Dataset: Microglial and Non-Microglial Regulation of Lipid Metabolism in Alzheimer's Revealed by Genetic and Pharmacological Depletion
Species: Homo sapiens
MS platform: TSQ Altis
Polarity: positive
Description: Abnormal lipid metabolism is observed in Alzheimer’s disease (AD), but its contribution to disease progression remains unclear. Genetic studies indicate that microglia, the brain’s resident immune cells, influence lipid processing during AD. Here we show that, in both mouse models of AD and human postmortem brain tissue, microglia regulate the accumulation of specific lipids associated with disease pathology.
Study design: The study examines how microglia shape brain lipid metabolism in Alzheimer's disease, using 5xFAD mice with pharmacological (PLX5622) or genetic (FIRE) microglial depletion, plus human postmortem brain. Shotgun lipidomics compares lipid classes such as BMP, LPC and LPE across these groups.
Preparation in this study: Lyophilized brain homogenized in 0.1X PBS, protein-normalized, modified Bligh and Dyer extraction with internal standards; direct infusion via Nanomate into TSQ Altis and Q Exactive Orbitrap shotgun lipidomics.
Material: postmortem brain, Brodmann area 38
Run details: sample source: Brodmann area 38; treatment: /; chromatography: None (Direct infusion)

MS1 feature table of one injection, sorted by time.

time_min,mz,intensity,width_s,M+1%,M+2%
0.73,724.5,1.9e6,49,-,-
0.73,802.6,1.9e6,49,-,-
0.73,815.6,1.9e6,50,-,-
0.73,808.6,1.9e6,49,-,-
0.73,638.4,1.9e6,39,-,-
0.73,729.4,1.8e6,39,-,-
0.73,778.5,1.8e6,39,-,-
0.73,646.5,1.8e6,43,-,-
0.73,804.6,1.8e6,49,-,-
0.73,640.4,1.8e6,40,-,-
0.73,814.6,1.8e6,50,-,-
0.73,728.4,1.8e6,39,-,-
0.73,727.4,1.8e6,39,-,-
0.73,709.5,1.8e6,41,-,-
0.73,719.5,1.7e6,39,-,-
0.73,797.6,1.7e6,50,-,-
0.73,748.5,1.7e6,41,-,-
0.73,809.6,1.7e6,49,-,-
0.73,777.5,1.7e6,44,-,-
0.73,520.3,1.7e6,3,-,-
0.73,690.4,1.7e6,39,-,-
0.73,877.6,1.7e6,39,83,-
0.73,779.6,1.6e6,49,-,-
0.73,805.6,1.6e6,49,-,-
0.73,806.6,1.6e6,49,77,-
0.73,828.5,1.6e6,44,-,-
0.73,698.5,1.5e6,42,-,-
0.73,853.6,1.5e6,39,-,-
0.73,743.5,1.5e6,41,-,-
0.73,720.5,1.5e6,41,-,-
0.73,725.5,1.5e6,49,-,-
0.73,757.6,1.5e6,49,-,-
0.73,648.5,1.5e6,39,-,-
0.73,854.6,1.5e6,48,64,-
0.73,666.4,1.5e6,39,-,-
0.73,776.6,1.4e6,50,-,-
0.73,829.6,1.4e6,41,79,-
0.73,864.5,1.4e6,41,69,-
0.73,832.6,1.4e6,50,-,-
0.73,842.6,1.4e6,50,71,-
0.73,820.6,1.4e6,49,-,-
0.73,821.6,1.3e6,42,-,-
0.73,726.5,1.3e6,48,-,-
0.73,840.6,1.3e6,49,79,-
0.73,921.7,1.3e6,40,68,-
0.73,844.6,1.3e6,49,83,-
0.73,824.6,1.2e6,48,79,-
0.73,920.6,1.2e6,39,-,-
0.73,849.6,1.2e6,49,-,-
0.73,850.6,1.2e6,50,63,-
0.73,831.6,1.2e6,48,-,-
0.73,823.6,1.2e6,47,-,-
0.73,847.6,1.2e6,50,-,-
0.73,846.6,1.1e6,49,-,-
0.73,856.6,1.1e6,48,-,-
0.73,916.6,1.1e6,42,81,-
0.73,915.6,1.1e6,48,-,-
0.73,852.6,1.0e6,48,-,-
0.73,910.5,1.0e6,40,-,-
0.73,899.6,9.9e5,48,-,-
0.73,866.5,9.7e5,39,86,-
0.73,909.5,9.6e5,40,-,-
0.73,942.6,9.4e5,43,-,-
0.73,826.6,9.2e5,40,78,-
0.73,943.7,9.1e5,45,-,-
0.73,871.5,9.1e5,45,89,-
0.73,891.6,8.2e5,46,-,-
0.73,868.5,8.1e5,48,-,-
0.73,873.5,7.9e5,41,-,-
0.73,912.6,7.8e5,40,-,-
0.73,869.5,7.3e5,45,-,-
0.73,904.6,7.3e5,49,-,-
0.73,905.5,7.1e5,40,-,-
0.73,870.5,7.1e5,40,-,-
0.73,948.8,7.1e5,48,-,-
0.73,927.7,7.0e5,39,-,-
0.73,941.5,6.4e5,41,-,-
0.73,926.6,6.0e5,40,-,-
0.73,965.6,6.0e5,41,-,-
0.73,936.6,5.9e5,49,88,-
0.73,884.5,5.6e5,48,-,-
0.73,885.5,5.4e5,47,-,-
0.73,940.6,5.3e5,48,-,-
0.73,934.5,5.2e5,41,-,-
0.73,963.7,5.0e5,48,73,-
0.73,991.6,4.0e5,49,-,-
0.73,990.6,4.0e5,49,-,-
0.73,997.6,4.0e5,43,-,-
0.73,994.6,3.9e5,48,-,-
0.73,978.5,3.5e5,295,-,-
0.75,583.2,7.8e6,41,53,-
0.75,794.6,4.3e6,48,53,-
0.75,738.6,3.5e6,49,66,-
0.75,631.4,3.4e6,46,-,-
0.75,764.6,2.6e6,49,-,-
0.75,645.4,2.5e6,42,-,-
0.75,636.4,2.3e6,42,-,-
0.75,647.5,1.8e6,40,-,-
0.75,812.6,1.8e6,50,69,-
0.75,652.4,1.8e6,46,-,-
0.75,901.8,6.5e5,9,-,-
0.75,914.7,6.0e5,11,-,-
0.77,740.6,7.8e6,49,50,22
0.78,766.6,1.9e7,49,-,-
0.78,768.6,5.1e6,49,-,-
0.80,928.9,4.9e5,6,-,-
0.82,671.5,6.9e5,11,-,-
0.83,767.6,1.0e7,49,-,-
0.83,816.6,3.1e6,48,-,-
0.83,625.1,7.8e5,11,-,-
0.83,863.6,4.0e5,11,-,-
0.83,880.2,3.4e5,6,-,-
0.85,649.1,4.4e5,10,-,-
0.85,611.0,4.0e5,7,-,-
0.87,636.1,9.7e5,8,-,-
0.87,699.6,6.3e5,11,-,-
0.87,961.8,5.8e5,12,-,-
0.87,620.1,3.8e5,4,-,-
0.89,848.6,1.3e6,50,-,-
0.89,586.6,4.6e5,7,-,-
0.89,876.8,3.8e5,15,-,-
0.89,870.3,2.8e5,7,-,-
0.90,928.6,4.5e5,10,-,-
0.90,639.8,4.1e5,9,-,-
0.90,943.4,3.7e5,6,-,-
0.92,651.7,4.9e5,6,-,-
0.92,729.8,4.9e5,12,-,-
0.92,689.7,4.8e5,9,-,-
0.92,555.1,3.0e5,6,-,-
0.95,703.2,3.0e5,245,-,-
0.99,559.7,3.2e5,9,-,-
5.02,847.1,3.2e5,247,-,-
5.04,643.0,5.0e5,250,-,-
5.04,639.0,4.1e5,254,-,-
5.04,602.9,3.3e5,249,-,-
5.04,989.8,3.1e5,255,-,-
5.05,691.0,3.2e5,251,-,-
5.05,880.9,2.8e5,3,-,-
5.06,711.0,6.2e5,245,-,-
5.06,857.0,4.6e5,5,-,-
5.06,750.2,3.0e5,9,-,-
5.08,607.7,4.0e5,245,-,-
5.08,714.1,4.0e5,247,-,-
5.08,915.1,3.6e5,254,-,-
5.08,664.8,3.3e5,251,-,-
5.08,733.7,3.2e5,10,-,-
5.10,807.4,4.0e5,11,-,-
5.10,861.8,3.9e5,249,-,-
5.10,743.9,3.3e5,6,-,-
5.10,939.8,2.8e5,11,-,-
5.12,675.5,8.6e5,5,-,-
5.12,718.8,4.0e5,18,-,-
5.12,685.8,2.9e5,7,-,-
5.12,715.1,2.8e5,278,-,-
5.13,674.0,3.9e5,251,-,-
5.13,626.4,3.8e5,10,-,-
5.13,856.2,3.0e5,14,-,-
5.14,605.0,6.9e5,2,-,-
5.14,897.2,3.9e5,5,-,-
5.14,675.2,3.7e5,13,-,-
5.14,762.1,3.4e5,7,-,-
5.16,896.6,3.5e5,16,-,-
5.16,913.5,3.5e5,253,-,-
5.16,981.6,3.3e5,297,-,-
5.16,853.0,2.8e5,10,-,-
5.17,935.9,3.3e5,4,-,-
5.17,928.0,3.3e5,281,-,-
5.18,734.8,5.0e5,10,-,-
5.18,874.5,4.4e5,9,-,-
5.18,898.0,3.3e5,7,-,-
5.18,702.3,3.1e5,24,-,-
5.20,734.1,4.7e5,7,-,-
5.20,611.9,3.2e5,262,-,-
5.20,925.4,2.8e5,10,-,-
5.21,605.4,4.4e5,268,-,-
5.21,664.1,2.8e5,6,-,-
5.22,620.5,7.4e5,5,61,-
5.22,615.7,3.1e5,12,-,-
5.22,823.9,2.9e5,259,82,-
5.22,619.8,2.9e5,21,-,-
5.24,632.5,8.0e5,6,60,-
5.24,631.6,7.6e5,10,-,-
5.24,727.2,3.5e5,11,-,-
5.24,705.8,2.9e5,273,-,-
5.25,733.3,3.8e5,11,-,-
5.25,745.2,3.5e5,12,-,-
5.25,677.2,3.1e5,18,-,-
5.26,860.0,4.5e5,7,-,-
5.26,996.7,4.0e5,29,-,-
5.26,878.8,3.3e5,265,-,-
5.28,936.7,3.8e5,18,-,-
5.28,732.8,3.6e5,266,-,-
5.29,635.9,3.6e5,14,-,-
5.29,890.8,3.5e5,9,-,-
5.30,673.6,4.0e5,9,-,-
5.30,613.1,2.8e5,10,-,-
5.32,902.0,3.8e5,6,-,-
5.32,998.7,3.7e5,15,-,-
5.32,883.7,3.4e5,12,-,-
5.32,636.7,3.3e5,6,-,-
